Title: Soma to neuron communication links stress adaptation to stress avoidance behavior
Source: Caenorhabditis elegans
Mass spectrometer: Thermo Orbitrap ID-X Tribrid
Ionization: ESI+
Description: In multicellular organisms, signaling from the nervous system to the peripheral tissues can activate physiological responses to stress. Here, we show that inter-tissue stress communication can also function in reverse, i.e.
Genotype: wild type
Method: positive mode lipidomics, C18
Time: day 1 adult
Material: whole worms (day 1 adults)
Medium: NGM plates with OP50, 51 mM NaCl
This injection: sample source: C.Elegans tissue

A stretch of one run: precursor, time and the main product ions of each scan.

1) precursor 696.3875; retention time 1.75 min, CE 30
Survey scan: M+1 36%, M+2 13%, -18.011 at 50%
```
86.096 [40]
104.107 [26]
184.073 [999]
696.397 [34]
```

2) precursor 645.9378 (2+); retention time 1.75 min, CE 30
```
140.144 [197]
184.073 [557]
209.455 [127]
276.159 [119]
341.244 [263]
375.768 [203]
476.318 [166]
476.822 [117]
485.281 [151]
505.235 [147]
533.625 [110]
564.312 [159]
645.938 [999]
648.757 [115]
868.552 [208]
1107.704 [265]
```

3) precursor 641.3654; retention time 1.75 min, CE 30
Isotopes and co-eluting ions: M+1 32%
```
86.096 [40]
104.107 [28]
184.073 [999]
185.077 [173]
```

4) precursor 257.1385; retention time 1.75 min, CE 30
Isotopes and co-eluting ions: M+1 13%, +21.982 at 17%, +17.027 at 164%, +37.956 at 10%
```
62.060 [999]
70.922 [387]
187.153 [361]
```

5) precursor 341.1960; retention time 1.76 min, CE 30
```
56.924 [705]
123.081 [999]
212.807 [792]
263.993 [918]
```

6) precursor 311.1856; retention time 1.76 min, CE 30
```
51.478 [618]
86.690 [584]
109.100 [999]
110.450 [550]
113.353 [585]
201.159 [546]
228.241 [765]
```

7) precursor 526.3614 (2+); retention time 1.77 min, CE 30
```
123.117 [56]
184.169 [145]
202.108 [55]
284.682 [52]
285.182 [46]
325.722 [87]
334.728 [176]
335.229 [43]
375.767 [332]
376.268 [165]
406.257 [45]
426.273 [48]
456.300 [62]
476.317 [302]
476.817 [142]
526.362 [999]
585.375 [83]
868.545 [52]
```

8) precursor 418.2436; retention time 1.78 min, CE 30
```
54.405 [901]
67.247 [831]
92.372 [999]
102.218 [975]
216.836 [963]
```

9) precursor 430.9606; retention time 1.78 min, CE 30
```
59.060 [513]
88.112 [605]
102.091 [952]
123.013 [393]
123.117 [999]
124.142 [470]
202.107 [633]
216.123 [427]
312.714 [537]
342.280 [882]
```

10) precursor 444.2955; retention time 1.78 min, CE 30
```
87.125 [573]
88.112 [999]
262.882 [609]
269.796 [695]
```

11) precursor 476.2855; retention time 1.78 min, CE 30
```
85.081 [377]
97.065 [568]
119.085 [624]
260.984 [398]
335.259 [999]
387.397 [433]
```

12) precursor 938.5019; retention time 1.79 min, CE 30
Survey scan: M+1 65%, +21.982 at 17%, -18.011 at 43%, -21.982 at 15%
```
104.107 [40]
124.999 [23]
184.052 [55]
184.073 [999]
272.973 [29]
376.959 [22]
500.246 [22]
```

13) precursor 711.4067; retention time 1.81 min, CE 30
```
131.013 [156]
184.073 [999]
202.106 [222]
346.151 [465]
441.745 [118]
549.361 [147]
629.333 [528]
711.408 [565]
```

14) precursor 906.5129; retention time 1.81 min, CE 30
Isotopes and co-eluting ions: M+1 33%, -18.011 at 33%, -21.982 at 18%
```
184.073 [999]
184.170 [64]
185.172 [23]
```

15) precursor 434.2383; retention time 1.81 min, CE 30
```
74.096 [36]
88.112 [49]
97.065 [38]
99.044 [39]
119.085 [999]
120.089 [409]
123.081 [38]
```

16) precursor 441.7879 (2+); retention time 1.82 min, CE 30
```
123.117 [337]
184.134 [160]
184.169 [135]
202.108 [176]
216.123 [614]
234.178 [154]
264.668 [92]
284.683 [533]
285.184 [189]
291.194 [102]
334.728 [922]
335.230 [340]
391.743 [395]
392.244 [132]
441.788 [999]
485.285 [122]
585.375 [319]
586.373 [95]
```

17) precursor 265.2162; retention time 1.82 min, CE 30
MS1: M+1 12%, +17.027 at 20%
```
99.044 [315]
103.901 [306]
151.113 [342]
165.128 [866]
265.217 [999]
```

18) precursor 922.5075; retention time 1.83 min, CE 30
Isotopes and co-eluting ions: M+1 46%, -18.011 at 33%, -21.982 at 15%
```
104.107 [27]
184.073 [999]
```

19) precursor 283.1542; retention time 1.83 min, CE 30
```
69.070 [859]
83.085 [619]
104.992 [999]
123.117 [727]
129.055 [757]
135.116 [661]
137.132 [854]
153.128 [783]
171.216 [641]
265.214 [631]
283.155 [583]
```

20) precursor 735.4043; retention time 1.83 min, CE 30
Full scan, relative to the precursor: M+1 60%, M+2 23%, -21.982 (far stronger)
```
84.081 [396]
161.183 [80]
166.159 [534]
184.073 [807]
204.123 [91]
209.115 [107]
298.201 [999]
441.488 [81]
581.381 [780]
735.399 [554]
```

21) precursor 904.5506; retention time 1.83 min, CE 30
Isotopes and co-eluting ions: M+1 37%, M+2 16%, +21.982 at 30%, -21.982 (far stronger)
```
104.107 [32]
166.159 [67]
184.073 [999]
184.169 [514]
224.196 [27]
298.202 [141]
467.349 [102]
581.379 [106]
597.925 [33]
744.297 [30]
750.523 [58]
904.553 [279]
```

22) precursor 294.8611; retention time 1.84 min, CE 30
```
62.060 [999]
93.871 [357]
95.086 [462]
97.065 [442]
135.118 [391]
143.094 [476]
202.106 [553]
277.215 [422]
```

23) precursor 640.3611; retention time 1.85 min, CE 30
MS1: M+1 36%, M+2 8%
```
86.096 [31]
104.107 [31]
184.073 [999]
```

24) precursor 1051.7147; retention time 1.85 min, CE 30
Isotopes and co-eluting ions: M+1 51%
```
116.858 [48]
164.968 [38]
166.159 [79]
174.809 [38]
184.169 [414]
302.197 [67]
359.146 [43]
385.270 [110]
453.034 [39]
467.348 [113]
490.163 [36]
538.807 [44]
668.449 [122]
750.523 [134]
758.060 [43]
951.639 [58]
967.370 [45]
1051.717 [999]
```

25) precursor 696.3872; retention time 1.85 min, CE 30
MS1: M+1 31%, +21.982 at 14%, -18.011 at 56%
```
86.096 [44]
104.107 [21]
184.073 [999]
185.078 [24]
696.379 [24]
```

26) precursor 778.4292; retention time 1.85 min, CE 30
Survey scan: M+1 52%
```
86.096 [32]
184.052 [44]
184.073 [999]
223.787 [21]
593.839 [21]
```

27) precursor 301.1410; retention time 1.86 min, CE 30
```
86.113 [399]
99.043 [708]
114.117 [432]
301.138 [999]
```

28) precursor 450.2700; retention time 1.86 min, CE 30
```
88.112 [391]
99.044 [228]
119.085 [999]
132.954 [151]
```

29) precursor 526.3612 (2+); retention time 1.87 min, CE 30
```
123.117 [80]
133.087 [137]
184.170 [145]
202.109 [61]
285.183 [54]
316.168 [55]
325.722 [83]
334.726 [245]
375.766 [321]
376.269 [142]
426.273 [60]
476.318 [267]
476.818 [123]
526.363 [999]
556.115 [71]
585.379 [83]
868.548 [100]
901.340 [54]
```

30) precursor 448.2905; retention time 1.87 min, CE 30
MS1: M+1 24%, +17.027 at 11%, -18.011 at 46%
```
88.112 [999]
97.065 [443]
115.090 [310]
151.058 [302]
```

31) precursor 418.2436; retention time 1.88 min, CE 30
```
74.096 [999]
88.112 [861]
93.038 [756]
99.044 [809]
```

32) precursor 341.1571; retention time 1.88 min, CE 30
```
64.057 [593]
106.140 [623]
109.970 [567]
123.080 [572]
127.111 [999]
191.214 [609]
259.215 [777]
334.834 [648]
336.392 [611]
341.156 [806]
```

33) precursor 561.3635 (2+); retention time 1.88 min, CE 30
```
123.117 [310]
140.143 [194]
166.158 [171]
202.107 [357]
216.123 [502]
298.201 [259]
312.714 [692]
313.216 [185]
341.244 [242]
353.756 [164]
454.305 [307]
485.287 [146]
495.341 [148]
541.344 [160]
561.365 [999]
699.409 [135]
824.528 [280]
825.525 [158]
```

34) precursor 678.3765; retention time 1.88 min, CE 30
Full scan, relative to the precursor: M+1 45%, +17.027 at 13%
```
86.096 [30]
91.092 [24]
104.107 [26]
160.162 [21]
177.914 [24]
184.073 [999]
536.270 [27]
615.001 [24]
```

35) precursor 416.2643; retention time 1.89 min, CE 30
```
88.112 [289]
119.085 [999]
120.089 [370]
233.944 [137]
```

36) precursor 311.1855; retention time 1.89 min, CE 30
```
63.898 [599]
97.065 [714]
109.101 [999]
123.042 [594]
247.052 [665]
```

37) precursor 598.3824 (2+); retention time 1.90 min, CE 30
```
246.134 [747]
282.105 [195]
334.732 [205]
375.770 [481]
476.316 [422]
598.381 [999]
1061.426 [257]
```

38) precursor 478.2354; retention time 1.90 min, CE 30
```
67.054 [524]
88.112 [740]
97.065 [717]
99.044 [571]
119.086 [999]
123.081 [603]
176.994 [524]
186.046 [543]
301.182 [475]
320.825 [652]
```

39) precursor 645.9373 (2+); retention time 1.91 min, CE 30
```
140.144 [152]
166.159 [107]
184.074 [170]
184.170 [222]
202.108 [142]
325.724 [106]
334.727 [134]
341.244 [199]
375.767 [109]
476.317 [203]
476.820 [189]
485.286 [108]
495.345 [180]
517.355 [100]
595.898 [117]
645.939 [999]
868.555 [173]
1108.720 [116]
```

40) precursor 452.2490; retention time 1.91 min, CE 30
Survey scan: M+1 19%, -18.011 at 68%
```
89.952 [940]
113.061 [819]
239.150 [832]
417.100 [999]
```

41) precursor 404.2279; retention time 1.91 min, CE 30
```
51.012 [361]
74.097 [397]
88.112 [999]
99.044 [354]
106.056 [342]
163.113 [366]
220.054 [339]
```

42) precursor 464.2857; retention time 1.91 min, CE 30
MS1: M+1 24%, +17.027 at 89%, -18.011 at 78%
```
57.924 [664]
88.112 [935]
99.044 [694]
131.138 [646]
278.165 [542]
323.261 [999]
```

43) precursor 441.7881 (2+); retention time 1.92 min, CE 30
```
123.080 [633]
123.117 [521]
151.509 [315]
202.106 [549]
216.124 [419]
284.682 [695]
334.726 [999]
335.232 [372]
359.541 [330]
381.119 [390]
441.788 [951]
712.585 [345]
```

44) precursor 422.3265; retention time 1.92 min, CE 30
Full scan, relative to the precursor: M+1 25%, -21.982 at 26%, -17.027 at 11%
```
60.081 [200]
69.070 [102]
81.070 [93]
85.028 [512]
95.086 [162]
109.101 [96]
178.926 [90]
422.328 [999]
```

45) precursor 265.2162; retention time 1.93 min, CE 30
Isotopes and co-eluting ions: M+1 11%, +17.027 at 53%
```
60.920 [636]
135.118 [672]
137.132 [773]
265.218 [999]
```

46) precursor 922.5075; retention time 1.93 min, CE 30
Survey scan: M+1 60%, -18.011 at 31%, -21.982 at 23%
```
184.073 [999]
185.077 [29]
```

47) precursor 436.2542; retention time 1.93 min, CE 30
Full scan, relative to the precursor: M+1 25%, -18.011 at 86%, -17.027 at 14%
```
51.061 [859]
67.129 [999]
70.594 [913]
77.327 [824]
169.531 [966]
202.433 [872]
243.283 [833]
```

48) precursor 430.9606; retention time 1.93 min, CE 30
```
59.060 [491]
88.112 [898]
102.091 [629]
123.117 [999]
140.143 [359]
153.126 [353]
189.099 [304]
202.108 [838]
229.991 [358]
312.714 [814]
313.222 [325]
334.726 [380]
390.186 [380]
```

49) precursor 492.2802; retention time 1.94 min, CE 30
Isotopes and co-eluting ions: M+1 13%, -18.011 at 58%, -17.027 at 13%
```
59.060 [597]
88.112 [726]
99.044 [801]
199.065 [548]
202.105 [597]
363.174 [999]
```

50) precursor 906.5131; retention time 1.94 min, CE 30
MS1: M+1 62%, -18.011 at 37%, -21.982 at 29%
```
184.052 [33]
184.073 [999]
185.077 [27]
```

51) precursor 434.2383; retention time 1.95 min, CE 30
```
50.941 [602]
52.978 [513]
74.934 [474]
87.085 [615]
88.112 [782]
97.065 [672]
119.086 [999]
123.081 [800]
124.025 [534]
153.928 [511]
```

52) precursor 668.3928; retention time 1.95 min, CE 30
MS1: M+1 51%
```
86.096 [40]
95.000 [23]
184.052 [43]
184.073 [999]
185.077 [38]
```

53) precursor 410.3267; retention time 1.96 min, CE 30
```
60.188 [559]
85.029 [616]
88.112 [898]
252.329 [626]
410.328 [999]
```

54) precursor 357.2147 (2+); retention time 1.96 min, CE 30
```
88.112 [170]
99.044 [132]
101.958 [76]
114.957 [77]
123.116 [483]
143.094 [384]
155.208 [78]
159.065 [197]
184.134 [111]
202.108 [314]
216.123 [999]
217.127 [139]
222.773 [82]
250.154 [857]
250.657 [240]
357.214 [304]
416.224 [354]
508.799 [80]
```

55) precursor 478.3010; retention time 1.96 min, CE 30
```
60.418 [768]
67.627 [763]
77.297 [702]
97.065 [819]
99.044 [999]
114.208 [800]
181.578 [727]
337.262 [826]
```

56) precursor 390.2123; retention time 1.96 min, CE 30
```
88.112 [999]
101.059 [636]
107.085 [598]
169.086 [674]
```

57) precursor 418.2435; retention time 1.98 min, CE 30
```
61.392 [402]
63.659 [425]
79.691 [480]
87.205 [449]
88.112 [999]
102.882 [414]
108.683 [430]
110.760 [433]
112.341 [402]
121.201 [458]
163.528 [384]
287.622 [428]
```

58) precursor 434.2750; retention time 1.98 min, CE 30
```
81.021 [323]
88.112 [769]
99.044 [405]
119.085 [999]
220.169 [742]
255.321 [335]
```

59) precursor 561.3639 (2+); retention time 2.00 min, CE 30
```
123.116 [302]
140.143 [211]
166.159 [103]
171.126 [129]
202.108 [254]
216.123 [450]
298.202 [230]
312.715 [536]
313.218 [134]
341.242 [261]
353.754 [160]
432.779 [100]
454.303 [179]
485.288 [106]
495.343 [173]
541.349 [135]
561.365 [999]
824.531 [245]
```

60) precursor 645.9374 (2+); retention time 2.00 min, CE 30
```
140.143 [116]
184.074 [230]
184.170 [131]
202.108 [143]
285.182 [68]
334.728 [76]
341.244 [128]
367.261 [75]
375.767 [123]
454.303 [77]
476.319 [158]
495.346 [128]
495.842 [68]
517.354 [107]
596.393 [71]
645.938 [999]
868.560 [104]
1107.709 [69]
```

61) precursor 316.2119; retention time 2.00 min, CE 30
```
97.064 [365]
102.091 [854]
111.044 [621]
316.214 [999]
```

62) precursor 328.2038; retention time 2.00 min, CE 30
```
169.079 [45]
174.032 [379]
230.094 [999]
230.121 [76]
286.156 [102]
319.207 [58]
```

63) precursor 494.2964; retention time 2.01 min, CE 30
```
86.096 [30]
102.091 [39]
184.052 [55]
184.073 [999]
```

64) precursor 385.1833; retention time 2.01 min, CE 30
```
59.060 [888]
88.112 [819]
95.086 [899]
97.065 [902]
109.101 [792]
123.042 [999]
123.117 [912]
183.064 [657]
243.729 [679]
```

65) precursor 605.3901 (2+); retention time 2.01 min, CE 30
```
184.074 [999]
202.110 [428]
203.233 [366]
216.124 [933]
498.326 [710]
498.828 [469]
913.592 [422]
1026.612 [829]
```

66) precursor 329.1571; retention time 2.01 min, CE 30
```
85.947 [242]
88.113 [330]
115.898 [302]
174.031 [407]
230.094 [999]
231.097 [562]
```

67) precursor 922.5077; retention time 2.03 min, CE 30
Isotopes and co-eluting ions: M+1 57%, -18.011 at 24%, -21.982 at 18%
```
104.107 [23]
125.000 [24]
184.073 [999]
```

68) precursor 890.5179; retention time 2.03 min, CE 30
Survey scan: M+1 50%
```
125.000 [25]
184.073 [999]
185.077 [31]
```

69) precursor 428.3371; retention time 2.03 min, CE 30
```
79.089 [375]
88.112 [999]
91.039 [431]
211.777 [399]
428.334 [485]
```

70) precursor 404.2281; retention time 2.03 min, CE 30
```
59.060 [697]
64.968 [498]
88.112 [999]
97.064 [714]
127.926 [531]
```

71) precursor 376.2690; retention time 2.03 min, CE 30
```
67.079 [486]
88.112 [844]
97.065 [999]
99.044 [615]
102.091 [979]
113.060 [917]
123.081 [807]
202.108 [527]
```

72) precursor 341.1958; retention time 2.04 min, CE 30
```
59.900 [576]
139.111 [583]
209.078 [999]
```

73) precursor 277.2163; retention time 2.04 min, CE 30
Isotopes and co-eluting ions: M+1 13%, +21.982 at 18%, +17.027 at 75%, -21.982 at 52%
```
93.070 [918]
98.974 [884]
115.075 [969]
248.931 [999]
```

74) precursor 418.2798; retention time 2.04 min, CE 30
```
59.060 [670]
97.064 [999]
99.044 [812]
210.229 [673]
```
